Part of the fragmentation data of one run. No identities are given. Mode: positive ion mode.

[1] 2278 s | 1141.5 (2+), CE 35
productMz 1123.9 abundance 100
productMz 1124.6 abundance 69
productMz 1077.6 abundance 43
productMz 1059.9 abundance 41
productMz 1068.8 abundance 31
productMz 1111.6 abundance 26
productMz 1110.7 abundance 23
productMz 1432.6 abundance 23
productMz 1069.7 abundance 23
productMz 1820.0 abundance 22
productMz 850.4 abundance 21
productMz 1115.2 abundance 21
productMz 1120.5 abundance 20
productMz 1125.3 abundance 19
productMz 1819.0 abundance 17
productMz 1102.4 abundance 16
productMz 1433.7 abundance 16
productMz 1087.4 abundance 16

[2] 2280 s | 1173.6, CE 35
productMz 1155.3 abundance 100
productMz 1141.8 abundance 36
productMz 1027.6 abundance 29
productMz 1154.2 abundance 25
productMz 811.3 abundance 22
productMz 1150.9 abundance 21
productMz 1142.5 abundance 17
productMz 1009.4 abundance 17
productMz 850.5 abundance 16
productMz 1129.6 abundance 16
productMz 1156.5 abundance 15
productMz 1137.8 abundance 12
productMz 1026.9 abundance 12
productMz 1151.7 abundance 11
productMz 1045.6 abundance 11
productMz 1036.5 abundance 11
productMz 1128.6 abundance 10
productMz 965.7 abundance 10

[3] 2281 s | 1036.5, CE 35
productMz 1018.4 abundance 100
productMz 850.5 abundance 73
productMz 1017.6 abundance 63
productMz 1019.2 abundance 36
productMz 922.7 abundance 29
productMz 1016.8 abundance 24
productMz 1000.6 abundance 22
productMz 1008.9 abundance 18
productMz 999.5 abundance 17
productMz 899.8 abundance 15
productMz 921.8 abundance 14
productMz 963.0 abundance 14
productMz 913.8 abundance 13
productMz 991.7 abundance 12
productMz 923.6 abundance 11
productMz 990.1 abundance 11
productMz 904.2 abundance 11
productMz 1009.9 abundance 11

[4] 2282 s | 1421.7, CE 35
productMz 1403.7 abundance 100
productMz 1403.0 abundance 78
productMz 1404.8 abundance 46
productMz 1307.6 abundance 25
productMz 1275.1 abundance 21
productMz 1392.7 abundance 20
productMz 1376.6 abundance 17
productMz 1385.6 abundance 16
productMz 1377.5 abundance 16
productMz 1386.6 abundance 16
productMz 1291.7 abundance 15
productMz 1289.9 abundance 15
productMz 878.4 abundance 14
productMz 1059.3 abundance 14
productMz 1257.5 abundance 13
productMz 1393.6 abundance 13
productMz 1308.5 abundance 11
productMz 1390.4 abundance 9

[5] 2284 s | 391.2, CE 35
productMz 373.1 abundance 100
productMz 372.4 abundance 28
productMz 277.1 abundance 20
productMz 374.1 abundance 15
productMz 371.0 abundance 11
productMz 276.2 abundance 9
productMz 363.1 abundance 8
productMz 390.8 abundance 7
productMz 259.1 abundance 7
productMz 347.1 abundance 7
productMz 355.1 abundance 6
productMz 261.1 abundance 6
productMz 346.3 abundance 5
productMz 292.1 abundance 5
productMz 350.1 abundance 4
productMz 258.4 abundance 4
productMz 262.0 abundance 4
productMz 348.1 abundance 4

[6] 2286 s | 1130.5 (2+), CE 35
productMz 1112.5 abundance 100
productMz 1173.6 abundance 82
productMz 1113.1 abundance 76
productMz 1036.5 abundance 60
productMz 1421.7 abundance 51
productMz 1320.6 abundance 49
productMz 1568.7 abundance 43
productMz 965.5 abundance 41
productMz 850.4 abundance 40
productMz 737.4 abundance 35
productMz 835.6 abundance 33
productMz 1669.7 abundance 32
productMz 1422.7 abundance 30
productMz 1410.5 abundance 27
productMz 1174.6 abundance 26
productMz 1523.7 abundance 26
productMz 1321.7 abundance 25
productMz 1113.8 abundance 25

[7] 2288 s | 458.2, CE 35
productMz 440.1 abundance 100
productMz 441.1 abundance 66
productMz 345.1 abundance 54
productMz 415.0 abundance 52
productMz 430.1 abundance 51
productMz 439.2 abundance 33
productMz 413.1 abundance 26
productMz 414.0 abundance 22
productMz 386.2 abundance 20
productMz 229.0 abundance 20
productMz 423.2 abundance 20
productMz 343.1 abundance 16
productMz 229.9 abundance 15
productMz 422.1 abundance 13
productMz 429.1 abundance 13
productMz 373.2 abundance 12
productMz 344.3 abundance 12
productMz 412.1 abundance 9

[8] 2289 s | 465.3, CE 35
productMz 447.2 abundance 100
productMz 437.4 abundance 51
productMz 446.6 abundance 30
productMz 421.2 abundance 14
productMz 352.2 abundance 13
productMz 448.1 abundance 13
productMz 380.3 abundance 12
productMz 464.9 abundance 12
productMz 436.8 abundance 11
productMz 419.3 abundance 11
productMz 428.9 abundance 7
productMz 444.9 abundance 7
productMz 239.2 abundance 6
productMz 362.2 abundance 6
productMz 430.1 abundance 6
productMz 420.3 abundance 5
productMz 336.3 abundance 5
productMz 370.9 abundance 5

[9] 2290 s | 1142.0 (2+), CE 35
productMz 1124.3 abundance 100
productMz 1123.4 abundance 90
productMz 1068.6 abundance 59
productMz 1059.8 abundance 31
productMz 1077.6 abundance 27
productMz 1432.5 abundance 23
productMz 850.5 abundance 23
productMz 1119.7 abundance 23
productMz 1110.8 abundance 20
productMz 1433.6 abundance 19
productMz 1819.1 abundance 17
productMz 994.8 abundance 17
productMz 1414.6 abundance 17
productMz 1087.1 abundance 14
productMz 947.3 abundance 14
productMz 1003.9 abundance 13
productMz 1109.5 abundance 13
productMz 1080.0 abundance 13

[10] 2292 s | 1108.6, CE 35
productMz 1090.6 abundance 100
productMz 1089.6 abundance 83
productMz 1091.6 abundance 73
productMz 644.4 abundance 55
productMz 1072.8 abundance 26
productMz 882.3 abundance 24
productMz 1080.3 abundance 21
productMz 1071.8 abundance 18
productMz 937.4 abundance 17
productMz 1073.7 abundance 16
productMz 781.4 abundance 15
productMz 1069.4 abundance 13
productMz 993.9 abundance 12
productMz 627.2 abundance 11
productMz 763.3 abundance 11
productMz 1079.0 abundance 11
productMz 610.2 abundance 11
productMz 1087.8 abundance 10

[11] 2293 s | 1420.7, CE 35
productMz 1403.7 abundance 100
productMz 1402.7 abundance 64
productMz 1404.7 abundance 34
productMz 1307.5 abundance 25
productMz 1385.6 abundance 21
productMz 1392.6 abundance 17
productMz 1059.7 abundance 14
productMz 1375.6 abundance 12
productMz 1257.3 abundance 12
productMz 1376.6 abundance 12
productMz 1275.2 abundance 11
productMz 1308.6 abundance 10
productMz 1393.7 abundance 10
productMz 878.5 abundance 9
productMz 1368.9 abundance 8
productMz 1377.7 abundance 8
productMz 1291.7 abundance 8
productMz 850.5 abundance 8

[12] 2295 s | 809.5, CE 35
productMz 790.7 abundance 100
productMz 737.6 abundance 79
productMz 791.5 abundance 52
productMz 595.4 abundance 34
productMz 369.3 abundance 34
productMz 710.5 abundance 30
productMz 792.4 abundance 28
productMz 694.4 abundance 22
productMz 686.9 abundance 22
productMz 781.6 abundance 21
productMz 580.3 abundance 21
productMz 773.6 abundance 21
productMz 711.5 abundance 19
productMz 772.6 abundance 17
productMz 764.8 abundance 16
productMz 695.1 abundance 15
productMz 764.1 abundance 15
productMz 789.1 abundance 15

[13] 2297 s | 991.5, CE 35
productMz 973.2 abundance 100
productMz 974.1 abundance 62
productMz 878.3 abundance 38
productMz 963.4 abundance 34
productMz 927.2 abundance 19
productMz 974.8 abundance 19
productMz 860.4 abundance 17
productMz 946.6 abundance 15
productMz 876.7 abundance 14
productMz 954.8 abundance 14
productMz 944.8 abundance 12
productMz 892.5 abundance 12
productMz 969.1 abundance 11
productMz 854.6 abundance 10
productMz 972.1 abundance 10
productMz 947.6 abundance 9
productMz 960.4 abundance 9
productMz 805.5 abundance 8

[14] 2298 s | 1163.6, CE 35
productMz 1145.1 abundance 100
productMz 1145.7 abundance 61
productMz 1146.4 abundance 28
productMz 609.4 abundance 25
productMz 1135.5 abundance 25
productMz 1127.6 abundance 19
productMz 930.6 abundance 16
productMz 555.4 abundance 16
productMz 1126.8 abundance 15
productMz 801.5 abundance 14
productMz 1132.0 abundance 14
productMz 1048.8 abundance 14
productMz 1116.7 abundance 12
productMz 1141.2 abundance 11
productMz 537.1 abundance 11
productMz 1141.8 abundance 11
productMz 1132.8 abundance 10
productMz 1017.4 abundance 10

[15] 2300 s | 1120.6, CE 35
productMz 1102.5 abundance 100
productMz 1103.6 abundance 65
productMz 1007.4 abundance 53
productMz 1101.7 abundance 30
productMz 1092.5 abundance 29
productMz 1105.3 abundance 21
productMz 1075.6 abundance 21
productMz 878.5 abundance 19
productMz 1084.5 abundance 16
productMz 1091.4 abundance 15
productMz 1101.1 abundance 15
productMz 1098.1 abundance 14
productMz 1073.8 abundance 13
productMz 1089.5 abundance 12
productMz 1085.4 abundance 11
productMz 890.0 abundance 11
productMz 1074.7 abundance 10
productMz 1083.5 abundance 10

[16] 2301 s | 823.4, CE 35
productMz 805.5 abundance 100
productMz 804.6 abundance 71
productMz 787.2 abundance 32
productMz 795.5 abundance 31
productMz 806.5 abundance 15
productMz 778.6 abundance 13
productMz 779.5 abundance 11
productMz 686.8 abundance 10
productMz 803.3 abundance 9
productMz 710.5 abundance 9
productMz 728.9 abundance 8
productMz 801.2 abundance 8
productMz 701.0 abundance 8
productMz 729.9 abundance 8
productMz 708.6 abundance 8
productMz 777.6 abundance 8
productMz 776.6 abundance 8
productMz 794.5 abundance 7

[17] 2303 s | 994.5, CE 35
productMz 976.6 abundance 100
productMz 975.8 abundance 82
productMz 977.5 abundance 72
productMz 966.4 abundance 45
productMz 881.4 abundance 27
productMz 957.8 abundance 24
productMz 974.1 abundance 19
productMz 949.9 abundance 18
productMz 948.6 abundance 15
productMz 950.8 abundance 15
productMz 958.8 abundance 13
productMz 880.4 abundance 13
productMz 871.9 abundance 13
productMz 879.6 abundance 12
productMz 858.0 abundance 11
productMz 530.3 abundance 11
productMz 857.3 abundance 11
productMz 964.2 abundance 10

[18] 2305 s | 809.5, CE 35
productMz 791.1 abundance 100
productMz 737.6 abundance 57
productMz 792.1 abundance 34
productMz 773.2 abundance 32
productMz 595.4 abundance 29
productMz 369.3 abundance 26
productMz 790.4 abundance 24
productMz 710.5 abundance 23
productMz 711.5 abundance 22
productMz 694.5 abundance 20
productMz 765.7 abundance 17
productMz 781.5 abundance 15
productMz 441.2 abundance 14
productMz 763.0 abundance 13
productMz 792.8 abundance 13
productMz 580.4 abundance 13
productMz 789.2 abundance 12
productMz 787.2 abundance 11

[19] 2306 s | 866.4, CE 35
productMz 848.2 abundance 100
productMz 847.1 abundance 14
productMz 609.4 abundance 12
productMz 623.5 abundance 12
productMz 829.9 abundance 8
productMz 743.8 abundance 8
productMz 627.5 abundance 8
productMz 830.6 abundance 8
productMz 812.7 abundance 7
productMz 751.9 abundance 7
productMz 838.4 abundance 6
productMz 849.6 abundance 6
productMz 793.8 abundance 6
productMz 821.5 abundance 6
productMz 845.9 abundance 6
productMz 822.1 abundance 6
productMz 737.4 abundance 5
productMz 831.4 abundance 5

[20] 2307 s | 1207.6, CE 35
productMz 1189.6 abundance 100
productMz 1188.9 abundance 59
productMz 1190.5 abundance 26
productMz 1171.9 abundance 25
productMz 1172.6 abundance 16
productMz 1154.4 abundance 15
productMz 1163.1 abundance 14
productMz 1187.8 abundance 13
productMz 1162.2 abundance 12
productMz 1100.5 abundance 12
productMz 1170.9 abundance 11
productMz 1164.3 abundance 10
productMz 1141.3 abundance 10
productMz 1143.7 abundance 9
productMz 1176.0 abundance 9
productMz 1116.4 abundance 8
productMz 1071.1 abundance 8
productMz 1158.8 abundance 8

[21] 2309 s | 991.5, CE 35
productMz 973.3 abundance 100
productMz 974.4 abundance 49
productMz 878.5 abundance 33
productMz 927.5 abundance 27
productMz 963.7 abundance 26
productMz 876.7 abundance 23
productMz 972.6 abundance 19
productMz 962.5 abundance 15
productMz 954.7 abundance 12
productMz 946.5 abundance 11
productMz 956.7 abundance 11
productMz 971.0 abundance 11
productMz 968.7 abundance 11
productMz 892.5 abundance 10
productMz 945.1 abundance 9
productMz 860.6 abundance 9
productMz 896.9 abundance 8
productMz 832.0 abundance 8

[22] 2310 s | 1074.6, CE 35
productMz 1056.7 abundance 100
productMz 1055.8 abundance 79
productMz 1057.6 abundance 42
productMz 798.4 abundance 40
productMz 846.4 abundance 40
productMz 1038.2 abundance 32
productMz 815.2 abundance 32
productMz 1029.4 abundance 29
productMz 1030.5 abundance 28
productMz 685.3 abundance 27
productMz 1044.0 abundance 27
productMz 797.5 abundance 25
productMz 780.3 abundance 24
productMz 702.3 abundance 23
productMz 1019.8 abundance 23
productMz 684.4 abundance 22
productMz 1010.5 abundance 19
productMz 1021.4 abundance 18

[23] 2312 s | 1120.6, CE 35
productMz 1102.8 abundance 100
productMz 1101.8 abundance 81
productMz 1007.7 abundance 46
productMz 1103.7 abundance 40
productMz 1092.6 abundance 38
productMz 1093.7 abundance 23
productMz 1076.2 abundance 22
productMz 1084.0 abundance 20
productMz 1021.6 abundance 20
productMz 1056.8 abundance 18
productMz 878.3 abundance 17
productMz 1005.9 abundance 17
productMz 1006.9 abundance 16
productMz 1075.2 abundance 16
productMz 1084.8 abundance 15
productMz 1088.4 abundance 15
productMz 1098.0 abundance 12
productMz 1066.4 abundance 12

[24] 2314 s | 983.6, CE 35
productMz 625.2 abundance 100
productMz 496.3 abundance 78
productMz 738.3 abundance 44
productMz 397.1 abundance 37
productMz 468.2 abundance 20
productMz 488.4 abundance 11
productMz 495.6 abundance 10
productMz 965.5 abundance 9
productMz 342.2 abundance 8
productMz 369.1 abundance 7
productMz 359.3 abundance 7
productMz 837.3 abundance 6
productMz 607.2 abundance 6
productMz 587.5 abundance 5
productMz 720.3 abundance 4
productMz 396.4 abundance 4
productMz 470.3 abundance 4
productMz 621.2 abundance 4

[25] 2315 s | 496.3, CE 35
productMz 397.0 abundance 100
productMz 468.1 abundance 60
productMz 478.1 abundance 21
productMz 396.4 abundance 12
productMz 310.3 abundance 9
productMz 477.3 abundance 8
productMz 479.0 abundance 7
productMz 369.1 abundance 6
productMz 452.1 abundance 3
productMz 453.1 abundance 3
productMz 368.4 abundance 3
productMz 476.1 abundance 3
productMz 451.2 abundance 2
productMz 449.9 abundance 2

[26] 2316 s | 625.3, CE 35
productMz 607.3 abundance 100
productMz 581.3 abundance 30
productMz 496.4 abundance 28
productMz 606.5 abundance 24
productMz 530.8 abundance 19
productMz 589.1 abundance 14
productMz 605.0 abundance 14
productMz 580.4 abundance 12
productMz 597.3 abundance 11
productMz 508.2 abundance 10
productMz 608.3 abundance 9
productMz 397.2 abundance 8
productMz 582.2 abundance 7
productMz 495.6 abundance 7
productMz 578.8 abundance 7
productMz 596.4 abundance 6
productMz 602.4 abundance 6
productMz 503.1 abundance 6

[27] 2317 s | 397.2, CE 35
productMz 369.0 abundance 100
productMz 379.1 abundance 26
productMz 368.3 abundance 21
productMz 378.5 abundance 18
productMz 284.2 abundance 10
productMz 353.0 abundance 8
productMz 380.1 abundance 7
productMz 352.0 abundance 5
productMz 283.3 abundance 5
productMz 377.1 abundance 4
productMz 325.1 abundance 3
productMz 351.0 abundance 3
productMz 354.0 abundance 2
productMz 361.0 abundance 2
productMz 355.9 abundance 2
productMz 388.3 abundance 2

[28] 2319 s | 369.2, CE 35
productMz 351.1 abundance 100
productMz 284.1 abundance 36
productMz 341.2 abundance 28
productMz 350.4 abundance 23
productMz 352.1 abundance 23
productMz 325.1 abundance 17
productMz 368.8 abundance 11
productMz 298.1 abundance 9
productMz 323.2 abundance 9
productMz 324.3 abundance 9
productMz 326.1 abundance 9
productMz 328.0 abundance 8
productMz 256.1 abundance 6
productMz 283.1 abundance 6
productMz 340.3 abundance 6
productMz 297.1 abundance 6
productMz 281.1 abundance 5
productMz 266.0 abundance 5

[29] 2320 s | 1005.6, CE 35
productMz 877.5 abundance 100
productMz 987.5 abundance 13
productMz 647.4 abundance 8
productMz 778.6 abundance 7
productMz 859.5 abundance 6
productMz 831.5 abundance 4
productMz 619.4 abundance 4
productMz 961.7 abundance 3
productMz 760.5 abundance 2

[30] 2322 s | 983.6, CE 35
productMz 625.2 abundance 100
productMz 496.1 abundance 83
productMz 397.1 abundance 40
productMz 738.3 abundance 40
productMz 468.1 abundance 19
productMz 488.3 abundance 11
productMz 965.6 abundance 9
productMz 342.2 abundance 8
productMz 369.0 abundance 8
productMz 359.3 abundance 7
productMz 720.3 abundance 6
productMz 607.2 abundance 6
productMz 837.3 abundance 5
productMz 587.5 abundance 5
productMz 470.4 abundance 4
productMz 621.2 abundance 3
productMz 700.4 abundance 3
productMz 771.5 abundance 2

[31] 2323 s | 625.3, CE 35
productMz 607.0 abundance 100
productMz 581.3 abundance 21
productMz 496.2 abundance 17
productMz 608.1 abundance 16
productMz 530.9 abundance 11
productMz 580.1 abundance 11
productMz 589.0 abundance 9
productMz 605.0 abundance 9
productMz 503.0 abundance 9
productMz 508.3 abundance 8
productMz 597.3 abundance 8
productMz 563.2 abundance 7
productMz 504.0 abundance 7
productMz 579.0 abundance 6
productMz 582.2 abundance 6
productMz 602.9 abundance 6
productMz 562.0 abundance 5
productMz 588.2 abundance 5

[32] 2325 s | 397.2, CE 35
productMz 369.0 abundance 100
productMz 379.2 abundance 64
productMz 378.5 abundance 38
productMz 368.3 abundance 23
productMz 284.1 abundance 16
productMz 352.9 abundance 12
productMz 396.8 abundance 8
productMz 380.2 abundance 8
productMz 351.4 abundance 7
productMz 283.4 abundance 7
productMz 377.0 abundance 7
productMz 354.0 abundance 6
productMz 361.1 abundance 6
productMz 367.4 abundance 5
productMz 326.1 abundance 4
productMz 355.9 abundance 4
productMz 337.1 abundance 3
productMz 340.3 abundance 3

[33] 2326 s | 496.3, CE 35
productMz 397.1 abundance 100
productMz 468.1 abundance 68
productMz 478.1 abundance 57
productMz 479.1 abundance 22
productMz 310.1 abundance 19
productMz 477.3 abundance 16
productMz 396.4 abundance 14
productMz 368.8 abundance 10
productMz 452.0 abundance 8
productMz 452.9 abundance 8
productMz 383.3 abundance 8
productMz 451.2 abundance 6
productMz 459.4 abundance 5
productMz 331.1 abundance 5
productMz 375.0 abundance 5
productMz 461.4 abundance 4
productMz 449.9 abundance 4
productMz 460.1 abundance 4

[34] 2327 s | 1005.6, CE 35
productMz 877.7 abundance 100
productMz 987.7 abundance 20
productMz 877.0 abundance 14
productMz 647.4 abundance 10
productMz 778.4 abundance 10
productMz 859.5 abundance 8
productMz 986.7 abundance 7
productMz 831.5 abundance 5
productMz 619.3 abundance 4
productMz 961.7 abundance 4
productMz 833.5 abundance 3
productMz 760.5 abundance 3
productMz 986.0 abundance 3
productMz 536.4 abundance 3
productMz 961.1 abundance 3
productMz 988.6 abundance 3
productMz 974.3 abundance 2
productMz 890.7 abundance 2

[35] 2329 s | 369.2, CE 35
productMz 351.1 abundance 100
productMz 284.1 abundance 34
productMz 341.2 abundance 25
productMz 350.4 abundance 24
productMz 352.1 abundance 17
productMz 325.1 abundance 16
productMz 326.0 abundance 9
productMz 298.2 abundance 9
productMz 333.2 abundance 8
productMz 324.2 abundance 7
productMz 359.5 abundance 6
productMz 281.1 abundance 5
productMz 323.1 abundance 5
productMz 256.2 abundance 5
productMz 328.1 abundance 5
productMz 282.0 abundance 4
productMz 309.5 abundance 4
productMz 346.0 abundance 4

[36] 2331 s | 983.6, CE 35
productMz 625.2 abundance 100
productMz 496.1 abundance 98
productMz 738.3 abundance 47
productMz 397.1 abundance 42
productMz 468.1 abundance 23
productMz 488.4 abundance 13
productMz 624.6 abundance 11
productMz 965.6 abundance 10
productMz 342.2 abundance 10
productMz 369.1 abundance 8
productMz 359.2 abundance 7
productMz 837.4 abundance 6
productMz 720.4 abundance 6
productMz 396.4 abundance 6
productMz 607.2 abundance 5
productMz 587.4 abundance 5
productMz 621.3 abundance 4
productMz 470.3 abundance 4

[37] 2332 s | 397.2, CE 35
productMz 379.0 abundance 100
productMz 369.1 abundance 100
productMz 378.2 abundance 27
productMz 380.1 abundance 20
productMz 284.2 abundance 16
productMz 368.3 abundance 16
productMz 353.0 abundance 13
productMz 377.0 abundance 11
productMz 352.1 abundance 10
productMz 354.0 abundance 9
productMz 283.3 abundance 8
productMz 351.1 abundance 7
productMz 396.9 abundance 7
productMz 361.0 abundance 6
productMz 339.2 abundance 6
productMz 356.0 abundance 5
productMz 303.1 abundance 5
productMz 337.2 abundance 4

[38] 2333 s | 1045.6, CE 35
productMz 1027.6 abundance 100
productMz 1001.6 abundance 34
productMz 1015.6 abundance 21
productMz 1026.7 abundance 19
productMz 1000.5 abundance 17
productMz 1028.6 abundance 16
productMz 1009.0 abundance 9
productMz 931.1 abundance 8
productMz 758.5 abundance 8
productMz 983.4 abundance 8
productMz 1009.7 abundance 8
productMz 932.5 abundance 6
productMz 521.1 abundance 5
productMz 922.8 abundance 5
productMz 1014.1 abundance 5
productMz 1017.6 abundance 5
productMz 908.9 abundance 5
productMz 999.4 abundance 5

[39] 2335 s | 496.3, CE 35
productMz 397.1 abundance 100
productMz 468.0 abundance 92
productMz 478.1 abundance 85
productMz 479.0 abundance 40
productMz 477.2 abundance 23
productMz 310.1 abundance 22
productMz 383.1 abundance 14
productMz 453.0 abundance 13
productMz 396.5 abundance 12
productMz 452.0 abundance 10
productMz 460.0 abundance 10
productMz 461.1 abundance 10
productMz 369.2 abundance 8
productMz 496.1 abundance 7
productMz 450.0 abundance 7
productMz 476.0 abundance 6
productMz 331.1 abundance 6
productMz 433.4 abundance 6

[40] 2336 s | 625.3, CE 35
productMz 606.7 abundance 100
productMz 607.4 abundance 58
productMz 496.3 abundance 25
productMz 580.8 abundance 21
productMz 531.1 abundance 21
productMz 581.5 abundance 19
productMz 589.1 abundance 19
productMz 608.4 abundance 19
productMz 502.9 abundance 15
productMz 604.9 abundance 14
productMz 578.9 abundance 11
productMz 510.6 abundance 11
productMz 482.5 abundance 11
productMz 615.5 abundance 10
productMz 625.0 abundance 10
productMz 597.1 abundance 9
productMz 553.2 abundance 9
productMz 590.2 abundance 8

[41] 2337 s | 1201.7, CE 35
productMz 1183.7 abundance 100
productMz 1184.8 abundance 37
productMz 1182.9 abundance 28
productMz 1171.6 abundance 28
productMz 1141.7 abundance 27
productMz 1157.8 abundance 23
productMz 1045.6 abundance 22
productMz 1165.7 abundance 14
productMz 1173.6 abundance 13
productMz 1166.7 abundance 12
productMz 758.3 abundance 12
productMz 1027.7 abundance 11
productMz 1124.6 abundance 10
productMz 1164.9 abundance 10
productMz 1180.2 abundance 10
productMz 1155.7 abundance 9
productMz 1140.0 abundance 9
productMz 940.3 abundance 9

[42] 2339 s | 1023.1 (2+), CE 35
productMz 1279.7 abundance 100
productMz 1280.7 abundance 42
productMz 712.4 abundance 17
productMz 970.6 abundance 11
productMz 1333.6 abundance 9
productMz 638.3 abundance 9
productMz 841.5 abundance 9
productMz 893.7 abundance 8
productMz 1407.8 abundance 8
productMz 842.7 abundance 7
productMz 1005.6 abundance 7
productMz 1075.6 abundance 6
productMz 778.2 abundance 5
productMz 1204.7 abundance 5
productMz 392.0 abundance 5
productMz 1334.6 abundance 5
productMz 1069.7 abundance 5
productMz 833.8 abundance 5

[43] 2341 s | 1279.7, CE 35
productMz 712.4 abundance 100
productMz 1262.6 abundance 65
productMz 1020.5 abundance 54
productMz 1133.6 abundance 38
productMz 1261.7 abundance 26
productMz 695.4 abundance 25
productMz 841.5 abundance 23
productMz 823.5 abundance 22
productMz 1116.6 abundance 22
productMz 564.4 abundance 19
productMz 1003.5 abundance 18
productMz 890.4 abundance 14
productMz 970.6 abundance 13
productMz 1069.5 abundance 12
productMz 694.4 abundance 11
productMz 1260.9 abundance 11
productMz 568.4 abundance 11
productMz 453.3 abundance 10

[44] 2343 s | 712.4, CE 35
productMz 453.2 abundance 100
productMz 549.4 abundance 58
productMz 566.3 abundance 57
productMz 340.2 abundance 43
productMz 694.5 abundance 39
productMz 538.4 abundance 37
productMz 677.5 abundance 30
productMz 695.5 abundance 28
productMz 532.3 abundance 28
productMz 425.2 abundance 27
productMz 436.4 abundance 21
productMz 521.3 abundance 20
productMz 487.2 abundance 20
productMz 625.4 abundance 19
productMz 693.6 abundance 18
productMz 226.1 abundance 18
productMz 548.7 abundance 17
productMz 341.2 abundance 14

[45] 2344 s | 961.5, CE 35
productMz 942.6 abundance 100
productMz 943.5 abundance 85
productMz 944.5 abundance 54
productMz 702.4 abundance 50
productMz 846.5 abundance 44
productMz 685.2 abundance 43
productMz 617.4 abundance 29
productMz 572.1 abundance 26
productMz 667.4 abundance 26
productMz 589.2 abundance 18
productMz 932.3 abundance 16
productMz 684.2 abundance 15
productMz 798.3 abundance 15
productMz 569.9 abundance 15
productMz 930.6 abundance 15
productMz 824.7 abundance 14
productMz 925.3 abundance 14
productMz 413.2 abundance 14

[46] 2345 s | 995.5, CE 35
productMz 977.5 abundance 100
productMz 976.5 abundance 61
productMz 978.6 abundance 29
productMz 950.5 abundance 19
productMz 959.5 abundance 18
productMz 967.5 abundance 17
productMz 958.6 abundance 16
productMz 966.6 abundance 12
productMz 951.7 abundance 10
productMz 909.5 abundance 9
productMz 920.6 abundance 9
productMz 864.6 abundance 8
productMz 768.4 abundance 8
productMz 948.6 abundance 7
productMz 858.4 abundance 6
productMz 974.5 abundance 6
productMz 880.5 abundance 6
productMz 872.6 abundance 6

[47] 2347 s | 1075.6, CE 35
productMz 1057.0 abundance 100
productMz 1057.8 abundance 59
productMz 829.4 abundance 33
productMz 885.7 abundance 25
productMz 867.4 abundance 20
productMz 1047.8 abundance 20
productMz 438.3 abundance 14
productMz 766.6 abundance 13
productMz 865.2 abundance 13
productMz 798.5 abundance 11
productMz 1001.7 abundance 11
productMz 846.5 abundance 10
productMz 894.5 abundance 9
productMz 1066.2 abundance 9
productMz 685.0 abundance 9
productMz 847.5 abundance 8
productMz 1002.7 abundance 7
productMz 976.6 abundance 7

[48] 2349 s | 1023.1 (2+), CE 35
productMz 1279.7 abundance 100
productMz 1280.8 abundance 40
productMz 712.5 abundance 15
productMz 970.5 abundance 13
productMz 1333.7 abundance 12
productMz 1075.6 abundance 8
productMz 841.5 abundance 8
productMz 638.2 abundance 8
productMz 1407.8 abundance 7
productMz 1069.6 abundance 7
productMz 842.5 abundance 6
productMz 1334.7 abundance 6
productMz 1204.7 abundance 6
productMz 778.2 abundance 5
productMz 392.1 abundance 5
productMz 833.8 abundance 5
productMz 704.7 abundance 5
productMz 1005.6 abundance 5

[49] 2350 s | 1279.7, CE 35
productMz 712.4 abundance 100
productMz 1262.7 abundance 61
productMz 1020.5 abundance 50
productMz 1261.7 abundance 35
productMz 1133.5 abundance 34
productMz 841.5 abundance 22
productMz 1116.6 abundance 22
productMz 695.4 abundance 21
productMz 564.3 abundance 20
productMz 823.5 abundance 19
productMz 1003.5 abundance 15
productMz 453.3 abundance 13
productMz 890.5 abundance 13
productMz 970.6 abundance 12
productMz 1069.6 abundance 11
productMz 549.3 abundance 11
productMz 568.4 abundance 11
productMz 566.3 abundance 11

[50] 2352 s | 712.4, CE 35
productMz 453.2 abundance 100
productMz 694.4 abundance 67
productMz 566.3 abundance 61
productMz 549.4 abundance 52
productMz 340.1 abundance 45
productMz 538.4 abundance 33
productMz 695.5 abundance 30
productMz 677.5 abundance 28
productMz 436.3 abundance 26
productMz 548.8 abundance 22
productMz 425.3 abundance 21
productMz 226.1 abundance 21
productMz 625.4 abundance 20
productMz 487.5 abundance 19
productMz 521.3 abundance 19
productMz 532.4 abundance 18
productMz 341.2 abundance 15
productMz 531.8 abundance 12

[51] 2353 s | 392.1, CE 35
productMz 263.1 abundance 100
productMz 245.0 abundance 32
productMz 374.1 abundance 24
productMz 235.1 abundance 18
productMz 364.1 abundance 17
productMz 217.1 abundance 13
productMz 373.3 abundance 13
productMz 347.1 abundance 5
productMz 277.1 abundance 5
productMz 120.0 abundance 5
productMz 346.2 abundance 4
productMz 332.1 abundance 3
productMz 375.0 abundance 3
productMz 363.4 abundance 3

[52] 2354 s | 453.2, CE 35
productMz 436.2 abundance 100
productMz 425.2 abundance 81
productMz 435.2 abundance 72
productMz 340.1 abundance 43
productMz 226.1 abundance 42
productMz 433.0 abundance 18
productMz 408.3 abundance 14
productMz 434.2 abundance 14
productMz 409.2 abundance 14
productMz 366.2 abundance 12
productMz 356.2 abundance 10
productMz 384.2 abundance 10
productMz 225.1 abundance 10
productMz 339.2 abundance 9
productMz 417.1 abundance 9
productMz 338.1 abundance 9
productMz 407.2 abundance 8
productMz 418.2 abundance 6

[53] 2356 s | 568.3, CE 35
productMz 550.0 abundance 100
productMz 393.1 abundance 48
productMz 421.1 abundance 30
productMz 358.1 abundance 24
productMz 540.3 abundance 22
productMz 439.2 abundance 17
productMz 551.1 abundance 17
productMz 310.2 abundance 16
productMz 211.1 abundance 16
productMz 451.1 abundance 14
productMz 532.0 abundance 10
productMz 533.1 abundance 9
productMz 522.3 abundance 9
productMz 539.4 abundance 8
productMz 321.2 abundance 8
productMz 549.0 abundance 8
productMz 469.1 abundance 8
productMz 454.2 abundance 7

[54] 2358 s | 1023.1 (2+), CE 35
productMz 1279.7 abundance 100
productMz 1280.7 abundance 42
productMz 712.4 abundance 17
productMz 970.6 abundance 13
productMz 1333.8 abundance 10
productMz 1005.4 abundance 9
productMz 841.6 abundance 9
productMz 638.2 abundance 8
productMz 1075.7 abundance 7
productMz 1334.6 abundance 7
productMz 1204.5 abundance 6
productMz 842.5 abundance 6
productMz 1069.6 abundance 6
productMz 1407.9 abundance 5
productMz 1408.8 abundance 5
productMz 833.8 abundance 5
productMz 491.1 abundance 5
productMz 971.6 abundance 5

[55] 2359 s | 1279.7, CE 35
productMz 712.5 abundance 100
productMz 1262.7 abundance 66
productMz 1020.5 abundance 64
productMz 1133.5 abundance 44
productMz 1261.7 abundance 42
productMz 695.5 abundance 27
productMz 841.5 abundance 24
productMz 823.5 abundance 21
productMz 1003.5 abundance 21
productMz 1116.6 abundance 21
productMz 564.2 abundance 17
productMz 970.5 abundance 15
productMz 549.3 abundance 14
productMz 890.5 abundance 14
productMz 566.3 abundance 13
productMz 1069.6 abundance 12
productMz 711.8 abundance 11
productMz 568.3 abundance 11

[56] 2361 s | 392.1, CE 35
productMz 263.0 abundance 100
productMz 245.0 abundance 31
productMz 374.1 abundance 28
productMz 235.1 abundance 19
productMz 364.2 abundance 16
productMz 373.3 abundance 16
productMz 217.0 abundance 13
productMz 346.1 abundance 5
productMz 277.1 abundance 5
productMz 120.0 abundance 5
productMz 347.2 abundance 5
productMz 363.3 abundance 4
productMz 375.1 abundance 3
productMz 332.2 abundance 3
productMz 191.2 abundance 2
productMz 372.3 abundance 2

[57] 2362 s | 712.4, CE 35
productMz 694.3 abundance 100
productMz 453.3 abundance 91
productMz 566.3 abundance 77
productMz 549.2 abundance 73
productMz 340.2 abundance 55
productMz 695.5 abundance 47
productMz 538.4 abundance 44
productMz 677.5 abundance 40
productMz 425.4 abundance 32
productMz 532.5 abundance 32
productMz 487.4 abundance 32
productMz 521.3 abundance 28
productMz 452.7 abundance 27
productMz 436.3 abundance 26
productMz 625.3 abundance 24
productMz 693.4 abundance 24
productMz 226.0 abundance 21
productMz 548.6 abundance 17

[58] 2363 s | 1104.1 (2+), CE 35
productMz 1086.9 abundance 100
productMz 1047.3 abundance 30
productMz 1086.1 abundance 29
productMz 1085.4 abundance 27
productMz 1039.3 abundance 25
productMz 1090.0 abundance 21
productMz 1087.7 abundance 20
productMz 1082.1 abundance 19
productMz 1054.5 abundance 19
productMz 1038.5 abundance 18
productMz 1030.8 abundance 16
productMz 989.7 abundance 15
productMz 1090.8 abundance 15
productMz 1045.7 abundance 14
productMz 990.5 abundance 13
productMz 1060.1 abundance 13
productMz 1055.1 abundance 12
productMz 998.2 abundance 12

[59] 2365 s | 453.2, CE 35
productMz 435.1 abundance 100
productMz 436.3 abundance 86
productMz 425.2 abundance 67
productMz 340.1 abundance 41
productMz 226.1 abundance 35
productMz 409.2 abundance 21
productMz 433.1 abundance 21
productMz 434.4 abundance 15
productMz 339.2 abundance 13
productMz 366.2 abundance 11
productMz 384.1 abundance 11
productMz 356.0 abundance 11
productMz 417.2 abundance 9
productMz 338.2 abundance 9
productMz 408.3 abundance 8
productMz 418.3 abundance 8
productMz 407.2 abundance 7
productMz 452.9 abundance 6

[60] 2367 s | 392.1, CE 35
productMz 263.1 abundance 100
productMz 374.1 abundance 34
productMz 245.1 abundance 28
productMz 235.1 abundance 19
productMz 373.2 abundance 17
productMz 364.1 abundance 16
productMz 217.0 abundance 10
productMz 277.1 abundance 6
productMz 120.1 abundance 6
productMz 346.1 abundance 5
productMz 363.3 abundance 5
productMz 347.2 abundance 5
productMz 375.1 abundance 5
productMz 332.1 abundance 4
productMz 244.5 abundance 3
productMz 349.0 abundance 3
productMz 371.2 abundance 2
productMz 191.1 abundance 2

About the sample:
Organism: Homo sapiens
Mass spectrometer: Thermo LTQ XL
This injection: fraction: gel slice 1; treatment: exercise on treadmill; material: sweat; method: gel loaded with 175ug_Peptide; chromatography: Reversed phase; Easy-Spray PepMap 50µm x 150µm, 100Å, 2µm
Project: The in-gel proteomic characterization of exercise-induced sweat - (part III)
